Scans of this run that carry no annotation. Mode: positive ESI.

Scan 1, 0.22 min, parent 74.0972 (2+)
large: [74.097]
small: [78.009, 77.987, 78.000, 56.050, 78.020, 77.975, 77.995, 57.034, 57.046, 78.025, 54.171, 82.826, 69.852, 57.267, 93.737, 90.729, 85.354]

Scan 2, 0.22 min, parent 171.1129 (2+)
large: [171.113, 125.108]
medium: [72.045, 89.072, 121.873, 121.892, 78.009, 77.987, 121.849]
small: [55.055, 78.000, 77.974, 109.131, 121.824, 78.019, 77.982, 121.863, 180.397, 121.903, 83.086, 77.953, 84.082]

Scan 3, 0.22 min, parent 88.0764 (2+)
large: [88.076]
medium: [70.066]
small: [78.001, 78.009, 77.989, 77.995, 108.986, 78.020, 77.980, 77.965, 93.737, 108.994, 78.044, 108.976, 78.036, 69.688, 97.426, 54.160, 54.164, 70.664, 90.966, 90.622]

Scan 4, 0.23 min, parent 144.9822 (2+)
large: [121.967, 62.930]
medium: [144.982, 121.872, 78.008, 121.848, 121.893, 77.986]
small: [77.998, 77.973, 78.018, 78.022, 108.897, 94.412, 77.977, 121.782, 108.859, 77.952, 94.393, 121.823, 54.157, 80.941]

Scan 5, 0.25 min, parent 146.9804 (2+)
large: [123.965, 64.928]
medium: [77.987, 121.893, 78.004, 121.877, 121.903, 78.012, 77.998, 146.980, 77.976, 121.866]
small: [78.017, 121.855, 109.556, 121.824, 121.845, 121.886, 121.839, 78.020, 109.565, 77.980]

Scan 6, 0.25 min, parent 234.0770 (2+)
large: [144.993, 234.077]
medium: [112.074, 121.873]
small: [121.850, 78.010, 77.990, 121.901, 121.884, 78.001, 77.978, 121.828, 109.018, 121.860, 213.203, 78.024, 163.003, 127.157, 77.996, 94.497, 186.019, 121.918]

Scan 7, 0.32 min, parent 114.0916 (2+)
large: [114.092]
medium: [121.874, 121.896]
small: [77.989, 79.055, 78.008, 121.848, 77.997, 69.071, 121.859, 96.081, 78.013, 78.002, 78.019, 121.841, 109.290, 77.981, 109.307, 121.884, 121.918, 78.024, 94.751]

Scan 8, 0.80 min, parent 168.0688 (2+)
large: [168.069]
medium: [121.872, 121.894, 78.010, 77.998]
small: [123.011, 121.845, 78.020, 77.990, 77.984, 121.915, 77.976, 121.855, 58.066, 121.829, 109.295, 169.893, 109.285, 78.032, 94.738, 78.004, 147.420]

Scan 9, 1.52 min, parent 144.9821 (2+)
large: [121.966, 62.930]
small: [121.891, 78.009, 121.849, 77.986, 121.867, 78.021, 144.982, 77.996, 121.915, 109.152, 121.830, 77.977, 127.316, 77.972]

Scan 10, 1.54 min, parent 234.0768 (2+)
large: [144.993, 234.077]
medium: [112.074]
small: [121.869, 121.847, 78.011, 77.985, 121.898, 163.003, 77.997, 78.005, 78.019]

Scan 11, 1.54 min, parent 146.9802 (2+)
large: [123.965]
medium: [64.928, 121.871, 121.893, 121.846, 78.006, 77.996, 77.989]
small: [77.983, 78.017, 77.976, 121.912, 126.885, 78.022, 108.782, 121.822, 108.789, 146.981, 121.831, 121.863, 54.158, 126.894]

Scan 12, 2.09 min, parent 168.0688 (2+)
large: [168.069]
medium: [78.010, 121.896, 121.869, 121.848]
small: [77.985, 123.012, 78.023, 121.829, 78.015, 77.975, 121.904, 78.002, 121.880, 77.996, 127.483, 121.921, 77.964, 109.298, 85.168, 94.732, 121.940]

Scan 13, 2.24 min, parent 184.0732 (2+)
large: [184.073]
medium: [86.097, 125.000, 98.985, 78.010, 121.848]
small: [77.997, 121.889, 71.074, 121.876, 121.865, 77.974, 108.977, 60.082, 77.989, 77.983, 78.021, 121.913, 78.005, 127.112, 72.953, 121.901]

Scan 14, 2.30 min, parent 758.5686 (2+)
large: [184.073]
medium: [758.570, 86.097, 125.000]
small: [98.985, 71.074, 60.082]

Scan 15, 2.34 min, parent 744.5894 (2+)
large: [184.073]
medium: [744.589, 86.097, 125.000]
small: [98.985, 71.074, 60.082]

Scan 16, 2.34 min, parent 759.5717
large: [184.073]
medium: [759.573, 86.097, 125.000]
small: [185.077, 98.985, 71.074, 60.082]

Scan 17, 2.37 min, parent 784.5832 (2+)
large: [184.073]
medium: [784.584, 86.097, 125.000]
small: [98.985, 71.074, 60.082]

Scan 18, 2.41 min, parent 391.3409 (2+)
large: [149.023]
medium: [167.034, 71.086, 57.071, 75.045]
small: [57.034, 149.081, 121.029, 391.341, 131.071, 65.039, 167.092, 85.102, 113.133, 133.086, 121.872, 115.076]

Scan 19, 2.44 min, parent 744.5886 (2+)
large: [184.073]
medium: [744.589, 86.097, 125.000]
small: [98.985, 71.074, 60.082]

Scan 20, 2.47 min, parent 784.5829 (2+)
large: [184.073]
medium: [784.584, 86.097, 125.000]
small: [98.985, 71.074, 60.082]

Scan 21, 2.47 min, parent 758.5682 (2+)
large: [184.073]
medium: [758.570, 86.097, 125.000]
small: [98.985, 71.074, 60.082]

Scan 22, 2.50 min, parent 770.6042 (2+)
large: [184.073]
medium: [770.604, 86.097, 125.000]
small: [98.985, 71.074, 60.082]

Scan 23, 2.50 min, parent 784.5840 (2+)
large: [184.074]
medium: [784.584, 86.097, 125.000]
small: [98.985, 71.074, 60.082]

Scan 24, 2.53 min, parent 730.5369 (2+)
large: [184.073]
medium: [730.539, 86.097, 125.000]
small: [98.985, 71.074, 60.082]

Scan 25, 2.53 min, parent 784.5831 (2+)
large: [184.073]
medium: [784.584, 86.097, 125.000]
small: [98.985, 71.074, 60.082]

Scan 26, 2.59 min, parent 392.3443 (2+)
large: [75.045, 149.023, 57.034, 57.071, 71.086, 131.071, 149.081, 121.873, 392.346]
medium: [150.027, 78.009, 121.853, 167.091, 121.899, 77.985, 85.102, 77.995, 59.050, 133.086, 119.071, 78.022, 77.975]

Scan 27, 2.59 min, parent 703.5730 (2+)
large: [184.073]
medium: [703.574, 86.097, 125.000]
small: [98.985, 71.074, 60.082]

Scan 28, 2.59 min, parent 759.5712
large: [184.073]
medium: [759.573, 86.097, 125.000]
small: [185.077, 98.985, 71.074, 60.082, 87.100]

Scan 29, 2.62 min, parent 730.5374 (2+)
large: [184.073]
medium: [730.539, 86.097, 125.000]
small: [98.985, 71.074, 60.082]

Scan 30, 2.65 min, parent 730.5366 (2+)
large: [184.073]
medium: [730.539, 86.097, 125.000]
small: [98.985, 71.074, 60.082]

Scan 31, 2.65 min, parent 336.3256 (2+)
large: [336.326, 319.299]
medium: [121.853, 78.015, 121.871, 121.885, 77.987, 121.894, 78.003, 78.002, 95.086, 81.071, 67.055, 83.087, 301.289, 55.055, 69.071, 121.908, 109.102, 78.008, 97.102, 77.977]

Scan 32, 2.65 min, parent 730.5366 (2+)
large: [184.074]
medium: [730.540, 86.097, 125.000]
small: [98.985, 71.074, 60.082]

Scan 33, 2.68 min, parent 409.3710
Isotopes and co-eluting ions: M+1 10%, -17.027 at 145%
large: [121.871, 78.008, 121.893, 121.846, 77.985, 77.998]
medium: [121.880, 78.018, 392.346, 78.002, 77.977, 77.990, 110.006, 121.911, 121.857, 121.831, 109.996, 109.986, 181.839, 78.023, 346.802, 109.971]

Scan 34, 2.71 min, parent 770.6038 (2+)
large: [184.074]
medium: [770.605, 86.097, 125.000]
small: [98.985, 71.074, 60.082]

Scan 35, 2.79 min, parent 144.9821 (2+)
large: [121.967]
medium: [62.930, 121.875, 121.896, 121.850, 78.009]
small: [77.990, 121.885, 77.977, 121.918, 77.998, 109.199, 144.982, 78.003, 78.020, 121.834, 109.208, 77.984, 93.733, 104.636, 77.982, 54.173]

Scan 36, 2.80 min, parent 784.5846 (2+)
large: [184.074]
medium: [784.585, 86.097, 125.000]
small: [98.985, 71.074, 60.082]

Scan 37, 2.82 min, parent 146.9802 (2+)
large: [123.965, 121.874, 121.897, 78.013]
medium: [64.928, 121.855, 78.000, 77.985, 77.991, 77.976, 121.844, 121.921, 121.827, 77.966]
small: [77.995, 78.024, 99.395, 121.807, 63.727, 54.790, 66.416, 96.956]

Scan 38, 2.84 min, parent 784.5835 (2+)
large: [184.073]
medium: [784.584, 86.097, 125.000]
small: [98.985, 71.074, 60.082]

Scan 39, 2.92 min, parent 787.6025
large: [184.074]
medium: [787.604, 86.097, 125.000]
small: [98.985, 185.077, 71.074, 60.082]

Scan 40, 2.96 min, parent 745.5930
large: [184.074, 745.593]
medium: [86.097, 125.000]
small: [185.077, 98.985, 71.074, 60.082]

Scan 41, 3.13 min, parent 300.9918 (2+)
large: [300.992]
medium: [165.978]
small: [121.875, 121.853, 77.988, 121.894, 108.003, 78.010, 78.000, 122.006, 487.501, 166.986, 78.025, 180.643, 77.976, 109.272, 354.059, 77.992, 121.828, 109.280, 121.922, 138.967]

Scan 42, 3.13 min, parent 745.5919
large: [184.074]
medium: [745.593, 86.097, 125.000]
small: [185.077, 98.985, 71.074, 121.877, 60.082]

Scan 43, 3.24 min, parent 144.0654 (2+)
large: [98.061, 70.066]
medium: [144.066, 68.050, 121.902, 80.050, 78.010]
small: [77.988, 78.000, 121.858, 121.871, 121.890, 121.847, 121.833, 121.881, 78.016, 77.980, 121.920, 69.058, 78.025, 126.795, 108.735]

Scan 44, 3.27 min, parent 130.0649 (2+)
large: [130.065]
small: [103.055, 78.006, 121.873, 121.898, 95.050, 121.854, 121.883, 105.045, 78.018, 77.992, 128.049, 78.002, 78.014, 77.987, 121.907, 121.837, 121.921, 77.996, 77.978, 78.026, 77.951]

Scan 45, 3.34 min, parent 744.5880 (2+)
large: [184.073]
medium: [744.589, 86.097, 125.000]
small: [98.985, 71.074, 60.082]

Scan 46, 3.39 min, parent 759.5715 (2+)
large: [184.073]
medium: [759.573, 86.097, 125.000]
small: [185.077, 98.985, 71.074, 60.082]

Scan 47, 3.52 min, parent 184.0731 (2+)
large: [184.073]
medium: [86.097, 121.901, 121.882, 121.858, 77.989, 78.002, 78.011, 125.000, 98.985]
small: [78.016, 121.871, 71.074, 77.977, 78.025, 121.920, 121.833, 127.951, 78.006, 127.963, 51.826, 58.640]

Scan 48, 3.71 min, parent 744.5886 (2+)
large: [184.074]
medium: [744.590, 86.097, 125.000]
small: [98.985, 71.074, 60.082]

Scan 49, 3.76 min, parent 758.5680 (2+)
large: [184.073]
medium: [758.570, 86.097, 125.000]
small: [98.985, 71.074, 60.082]

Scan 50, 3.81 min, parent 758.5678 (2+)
large: [184.073]
medium: [758.570, 86.097, 125.000]
small: [98.985, 71.074, 60.082]

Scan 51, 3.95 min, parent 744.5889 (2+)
large: [184.074]
medium: [744.590, 86.097, 125.000]
small: [98.985, 71.074, 60.082]

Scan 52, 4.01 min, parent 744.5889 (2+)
large: [184.073]
medium: [744.590, 86.097, 125.000]
small: [98.985, 71.074, 60.082]

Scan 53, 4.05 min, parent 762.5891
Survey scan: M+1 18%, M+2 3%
large: [184.074, 762.593]
medium: [86.097, 125.000, 185.077]
small: [98.985, 186.078, 71.074, 87.100, 60.082, 121.857, 78.014]

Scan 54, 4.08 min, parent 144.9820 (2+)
large: [121.967]
medium: [62.930, 121.856, 78.013]
small: [121.903, 77.989, 144.982, 78.002, 121.891, 121.882, 78.022, 121.923, 77.981, 121.831, 121.871, 121.911, 109.363, 77.968, 127.557, 121.848, 121.787, 78.027]

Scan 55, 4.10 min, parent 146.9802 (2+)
large: [123.965]
medium: [64.928, 78.014, 121.898, 77.991, 78.001, 121.883, 121.851, 121.872, 77.979]
small: [121.924, 78.027, 121.831, 121.909, 78.006, 121.861, 109.691, 109.718, 78.018, 109.699, 127.978, 109.708]

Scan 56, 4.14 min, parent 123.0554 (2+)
large: [123.056]
medium: [80.050]
small: [96.045, 78.034, 77.993, 78.013, 106.029, 53.039, 78.001, 78.025]

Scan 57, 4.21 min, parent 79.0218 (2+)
large: [79.022, 63.999]
medium: [61.012]
small: [62.019, 62.991]

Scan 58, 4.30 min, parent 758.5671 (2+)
large: [184.073]
medium: [758.570, 86.097, 125.000]
small: [98.985, 71.074, 60.082]

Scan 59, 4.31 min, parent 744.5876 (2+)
large: [184.074]
medium: [744.590, 86.097, 125.000]
small: [98.985, 71.074, 60.082]

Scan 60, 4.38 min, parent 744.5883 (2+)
large: [184.073]
medium: [744.590, 86.097, 125.000]
small: [98.985, 71.074, 60.082]

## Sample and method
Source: Mus musculus
Instrument: Thermo Q Exactive HF hybrid Orbitrap
Treatment: DRP-104 (sirpiglenastat, DON pro-drug)
Material: cultured cells
Run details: chromatography: HILIC; SeQuant ZIC- pHILIC (150 x 2.1mm, 5um)
Data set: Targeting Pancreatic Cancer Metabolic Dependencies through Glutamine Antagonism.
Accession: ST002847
